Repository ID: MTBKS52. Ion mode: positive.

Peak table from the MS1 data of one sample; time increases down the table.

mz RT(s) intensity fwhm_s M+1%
271.101 853 1.4e1 12 -
149.025 853 1.0e1 4 -
639.164 854 1.4e1 4 -
167.990 854 6.6e0 6 -
927.254 854 6.1e0 6 -
155.002 854 1.0e1 5 -
102.133 855 8.7e0 4 -
594.613 855 5.6e0 4 -
539.196 855 3.1e1 12 -
618.606 855 7.1e0 5 -
550.430 855 5.1e0 4 -
311.271 856 3.0e1 10 -
142.995 856 2.6e1 10 -
492.459 856 8.8e0 3 -
188.984 856 8.1e0 15 -
733.464 856 6.1e0 7 -
505.260 856 2.7e1 8 -
284.922 856 2.2e1 5 -
313.920 856 1.1e1 6 -
186.990 857 2.9e1 5 -
117.971 857 8.4e0 4 -
506.468 857 6.1e0 3 -
101.511 857 1.5e1 8 -
183.966 857 8.1e0 7 -
146.985 857 7.1e0 5 -
630.598 857 6.5e0 6 -
241.894 858 1.7e1 5 -
291.894 858 9.1e0 4 -
536.535 858 8.1e0 5 -
101.014 858 1.1e1 5 -
158.996 858 1.0e1 4 -
538.568 859 1.0e1 3 -
542.194 859 9.1e0 5 -
270.104 859 2.5e1 13 -
165.993 859 2.0e1 7 -
614.482 859 1.0e1 5 -
448.260 860 1.9e1 4 -
467.283 860 1.1e1 3 -
507.286 860 7.1e0 4 -
560.524 860 4.2e0 3 -
145.960 861 2.5e1 6 -
541.213 861 1.8e1 11 -
115.971 862 2.8e1 16 -
165.989 862 1.5e1 4 -
137.969 862 1.1e1 10 -
182.193 862 1.0e1 4 -
662.669 862 8.7e0 4 -
505.269 862 2.0e1 5 -
101.010 862 1.2e1 5 -
101.509 863 1.1e1 3 -
470.464 863 1.0e1 4 -
421.361 863 7.1e0 3 -
537.195 863 6.1e0 4 -
284.919 863 2.7e1 11 -
114.017 863 1.1e1 4 -
160.986 863 6.1e0 4 -
605.563 863 5.1e0 3 -
566.553 864 1.1e1 6 -
149.030 864 9.1e0 7 -
622.643 864 8.1e0 4 -
186.985 864 3.8e1 10 -
142.997 864 1.8e1 6 -
588.555 864 8.1e0 5 -
102.132 865 1.5e1 4 -
408.381 865 1.0e1 4 -
578.568 865 9.1e0 6 -
167.990 865 5.1e0 2 -
100.961 865 9.1e0 3 -
101.075 866 2.4e1 8 -
100.015 866 2.1e1 28 -
452.427 866 1.2e1 4 -
178.997 866 8.7e0 3 -
538.532 867 8.1e0 5 -
543.220 867 1.4e1 7 -
117.964 867 1.4e1 7 -
632.620 867 1.0e1 4 -
102.134 867 8.1e0 3 -
576.567 867 6.1e0 6 -
101.512 868 1.5e1 7 -
534.511 868 8.1e0 7 -
113.019 868 3.6e1 61 -
483.282 868 1.3e1 4 -
506.482 868 1.1e1 7 -
186.989 869 3.0e1 4 -
245.893 869 2.8e1 6 -
101.077 869 2.0e1 4 -
485.303 869 1.6e1 6 -
207.027 869 5.1e0 5 -
103.964 869 5.1e0 5 -
288.904 869 5.1e0 5 -
158.986 869 5.1e0 4 -
138.979 870 1.4e1 8 -
256.921 870 1.4e1 7 -
620.616 870 1.1e1 5 -
639.127 870 7.2e0 3 -
464.425 870 6.1e0 5 -
542.210 870 4.1e0 3 -
314.287 870 1.9e1 10 -
687.148 870 7.1e0 3 -
495.477 870 6.1e0 5 -
158.966 871 8.1e0 4 -
550.532 871 1.7e1 3 -
367.199 871 1.6e1 7 -
540.205 871 9.1e0 7 -
534.523 871 7.1e0 6 -
145.960 872 2.4e1 5 -
564.559 872 1.3e1 4 -
615.571 872 9.0e0 3 -
109.518 872 3.4e0 2 -
270.106 872 1.6e1 8 -
101.971 872 6.6e0 4 -
286.914 873 1.4e1 3 -
646.652 873 9.1e0 4 -
167.989 873 7.1e0 4 -
182.195 873 6.1e0 7 -
549.516 873 6.1e0 5 -
314.911 873 5.1e0 7 -
165.993 873 1.6e1 7 -
113.966 873 1.3e1 11 -
532.489 873 1.0e1 3 -
258.913 873 8.1e0 3 -
142.994 874 1.7e1 3 -
289.903 874 4.8e0 3 -
113.017 874 3.2e1 5 -
539.192 874 2.8e1 9 -
537.517 874 4.1e0 5 -
494.482 875 1.2e1 5 -
480.464 875 1.7e1 6 -
505.255 875 1.6e1 11 -
466.272 875 1.6e1 4 -
564.548 875 1.3e1 5 -
490.447 875 6.6e0 5 -
408.374 875 4.1e0 6 -
568.590 876 1.1e1 8 -
449.266 876 7.1e0 5 -
215.899 876 4.1e0 6 -
223.997 876 3.6e1 8 -
101.514 876 1.5e1 5 -
590.564 876 1.3e1 5 -
302.987 877 1.5e1 7 -
518.475 877 1.1e1 5 -
113.973 877 1.1e1 4 -
453.810 877 1.0e1 4 -
454.440 877 1.0e1 4 -
746.585 877 6.1e0 3 -
115.968 877 2.5e1 9 -
154.977 877 1.2e1 3 -
156.993 877 9.1e0 7 -
558.518 877 8.1e0 4 -
691.704 877 5.1e0 3 -
520.492 878 1.4e1 6 -
608.602 878 1.1e1 5 -
291.901 878 9.1e0 4 -
542.179 879 6.1e0 6 -
635.658 879 5.1e0 4 -
241.897 879 2.6e1 4 -
145.955 879 2.0e1 4 -
538.541 879 1.7e1 4 -
114.083 879 8.1e0 5 -
659.315 880 2.0e1 6 -
591.577 880 4.1e0 4 -
245.890 880 2.8e1 5 -
138.982 880 1.6e1 9 -
510.504 880 1.4e1 4 -
578.566 880 1.4e1 3 -
110.522 880 4.1e0 5 -
639.164 881 1.3e1 2 -
290.624 881 6.1e0 5 -
650.670 881 9.1e0 6 -
146.986 882 8.0e0 5 -
619.612 882 7.1e0 5 -
284.919 882 3.4e1 7 -
505.265 882 2.1e1 5 -
558.501 883 6.5e0 7 -
522.514 883 2.0e1 7 -
536.532 883 1.8e1 8 -
580.581 883 1.2e1 4 -
604.592 883 1.2e1 4 -
574.538 883 8.1e0 4 -
436.382 883 5.1e0 3 -
149.028 884 1.1e1 6 -
225.000 884 8.1e0 6 -
113.018 884 3.0e1 7 -
506.489 884 1.9e1 4 -
101.512 884 1.7e1 4 -
596.636 884 1.1e1 4 -
633.598 884 8.1e0 3 -
244.892 885 1.8e1 4 -
927.250 885 7.6e0 6 -
313.281 885 4.2e1 4 -
594.600 885 1.5e1 5 -
504.465 885 9.5e0 4 -
544.506 885 8.1e0 4 -
482.479 886 1.5e1 5 -
539.203 886 1.5e1 5 -
562.528 886 1.1e1 4 -
551.565 886 7.1e0 4 -
549.526 886 7.1e0 6 -
479.459 886 5.1e0 5 -
101.011 886 1.4e1 6 -
537.529 886 9.1e0 8 -
490.476 886 8.1e0 5 -
100.013 887 2.1e1 15 -
142.995 887 2.1e1 10 -
624.658 887 1.7e1 3 -
256.926 887 1.6e1 6 -
548.523 887 1.2e1 3 -
570.490 887 8.5e0 3 -
520.494 887 1.9e1 6 -
241.898 887 1.8e1 3 -
618.606 887 1.4e1 3 -
466.269 887 9.1e0 4 -
145.961 888 3.3e1 11 -
115.968 888 3.0e1 6 -
286.913 888 1.7e1 4 -
540.550 888 1.4e1 5 -
662.669 888 1.1e1 5 -
617.569 888 8.1e0 3 -
528.561 888 5.1e0 3 -
553.559 889 8.1e0 6 -
576.563 889 1.6e1 8 -
621.615 889 1.1e1 4 -
567.596 889 1.0e1 4 -
469.465 889 7.1e0 5 -
284.924 890 3.2e1 8 -
522.521 890 2.5e1 3 -
494.485 890 2.1e1 8 -
496.486 890 2.2e1 4 -
582.613 890 1.7e1 4 -
516.465 890 1.1e1 6 -
565.567 890 8.1e0 3 -
144.986 891 2.2e1 6 -
154.980 891 1.0e1 4 -
527.530 891 4.1e0 4 -
286.919 891 2.1e1 5 -
550.541 891 1.7e1 11 -
532.485 891 1.3e1 5 -
664.690 891 8.1e0 3 -
295.890 891 8.1e0 4 -
636.634 892 1.7e1 5 -
492.469 892 1.5e1 7 -
147.954 892 1.3e1 4 -
117.966 892 1.1e1 5 -
666.706 892 1.0e1 6 -
651.664 892 1.0e1 5 -
149.032 892 8.3e0 5 -
683.646 892 7.1e0 5 -
540.571 893 1.2e1 4 -
285.926 893 9.1e0 5 -
561.527 893 8.1e0 4 -
428.443 893 5.1e0 4 -
124.089 893 4.4e0 5 -
559.700 893 4.1e0 4 -
186.987 893 4.2e1 20 -
524.525 893 2.6e1 8 -
546.514 893 1.5e1 3 -
523.510 894 1.4e1 5 -
241.892 894 2.2e1 4 -
547.510 894 9.3e0 5 -
630.623 895 1.5e1 3 -
207.026 895 8.1e0 6 -
510.516 896 2.3e1 6 -
242.894 896 7.1e0 4 -
550.537 896 2.5e1 7 -
156.995 896 2.0e1 5 -
524.541 896 1.9e1 7 -
494.488 896 1.8e1 4 -
554.564 896 1.8e1 7 -
927.241 896 1.2e1 3 -
188.983 896 8.1e0 3 -
582.604 897 1.9e1 5 -
102.508 897 8.1e0 5 -
646.619 897 1.6e1 6 -
560.535 898 2.4e1 4 -
618.615 898 2.2e1 6 -
101.013 898 2.0e1 6 -
101.971 898 7.7e0 8 -
457.360 898 6.7e0 4 -
608.630 899 2.0e1 4 -
660.638 899 1.7e1 6 -
633.627 899 1.2e1 4 -
553.564 899 1.1e1 3 -
539.539 899 1.0e1 7 -
508.491 899 3.1e1 9 -
629.585 899 9.1e0 5 -
668.607 899 5.1e0 5 -
554.573 900 2.6e1 11 -
538.548 900 2.6e1 4 -
256.922 900 2.2e1 4 -
622.647 900 1.8e1 5 -
518.479 900 1.6e1 5 -
621.625 900 1.3e1 9 -
157.092 900 5.3e0 4 -
466.443 900 1.3e1 5 -
178.992 900 1.2e1 4 -
680.723 900 8.1e0 9 -
579.573 901 1.4e1 5 -
140.967 901 1.3e1 6 -
639.189 901 9.1e0 4 -
101.511 901 3.5e1 11 -
497.509 901 1.3e1 4 -
158.993 901 7.4e0 3 -
548.530 902 2.9e1 5 -
100.963 902 2.2e1 3 -
565.551 902 1.5e1 4 -
594.616 902 3.8e1 7 -
536.523 902 2.7e1 5 -
620.622 902 2.2e1 8 -
137.970 902 1.6e1 7 -
103.960 902 1.6e1 16 -
532.504 902 1.4e1 3 -
676.667 902 1.2e1 4 -
105.958 902 9.8e0 11 -
282.281 903 1.9e1 4 -
616.604 903 1.4e1 11 -
605.604 903 1.3e1 3 -
467.295 903 1.2e1 2 -
509.497 903 1.1e1 5 -
590.572 903 2.0e1 5 -
114.020 904 2.8e1 24 -
560.523 904 2.5e1 3 -
592.601 904 2.4e1 4 -
566.579 904 2.3e1 4 -
124.966 904 1.5e1 6 -
158.987 904 1.2e1 4 -
112.427 904 6.1e0 3 -
524.528 905 3.2e1 7 -
138.984 905 2.9e1 14 -
146.985 905 2.3e1 4 -
662.674 905 2.1e1 4 -
614.559 905 1.4e1 4 -
478.442 905 1.2e1 4 -
142.995 905 3.4e1 5 -
100.962 905 2.0e1 5 -
546.526 906 2.2e1 4 -
112.974 906 1.1e1 6 -
637.629 906 9.7e0 4 -
486.502 906 8.1e0 4 -
640.164 906 7.1e0 2 -
618.600 906 2.5e1 10 -
512.528 906 2.0e1 5 -
658.644 906 2.0e1 3 -
648.639 906 2.0e1 4 -
617.584 906 1.3e1 3 -
138.979 907 3.4e1 5 -
110.024 907 2.9e1 30 -
256.920 907 2.6e1 6 -
551.552 907 1.7e1 5 -
553.575 907 1.3e1 4 -
110.022 907 2.8e1 13 -
102.133 907 1.8e1 14 -
609.629 907 1.3e1 3 -
102.097 907 1.2e1 4 -
287.903 907 1.0e1 7 -
101.014 908 3.5e1 26 -
620.633 908 2.1e1 5 -
537.542 908 1.5e1 3 -
131.535 908 7.4e0 6 -
343.819 908 7.1e0 4 -
550.536 908 3.3e1 8 -
552.556 908 3.2e1 8 -
554.583 908 2.4e1 6 -
560.534 908 2.2e1 3 -
504.463 908 1.5e1 4 -
141.960 909 4.1e1 6 -
534.506 909 3.4e1 8 -
636.658 909 2.7e1 3 -
616.581 909 2.1e1 3 -
603.582 909 1.2e1 4 -
360.829 909 1.0e1 3 -
165.998 909 4.0e1 3 -
117.967 909 2.8e1 11 -
546.514 909 2.4e1 3 -
480.469 909 1.6e1 3 -
506.473 909 1.6e1 8 -
623.648 909 1.5e1 4 -
605.594 909 1.2e1 4 -
496.492 910 2.8e1 7 -
498.518 910 1.7e1 7 -
576.567 910 2.9e1 6 -
137.973 910 1.8e1 5 -
539.541 910 1.4e1 6 -
927.243 910 1.2e1 4 -
137.968 911 1.7e1 10 -
354.945 911 1.3e1 2 -
622.640 911 2.9e1 4 -
611.632 911 1.4e1 3 -
124.968 911 1.3e1 7 -
172.992 911 1.1e1 4 -
564.551 912 2.9e1 6 -
508.503 912 2.9e1 6 -
113.519 912 1.2e1 7 -
391.814 912 5.1e0 4 -
605.586 912 2.0e1 8 -
167.992 912 1.6e1 5 -
110.925 912 8.1e0 4 -
164.000 912 5.1e0 6 -
548.522 913 3.0e1 5 -
610.617 913 2.4e1 4 -
678.677 913 1.6e1 5 -
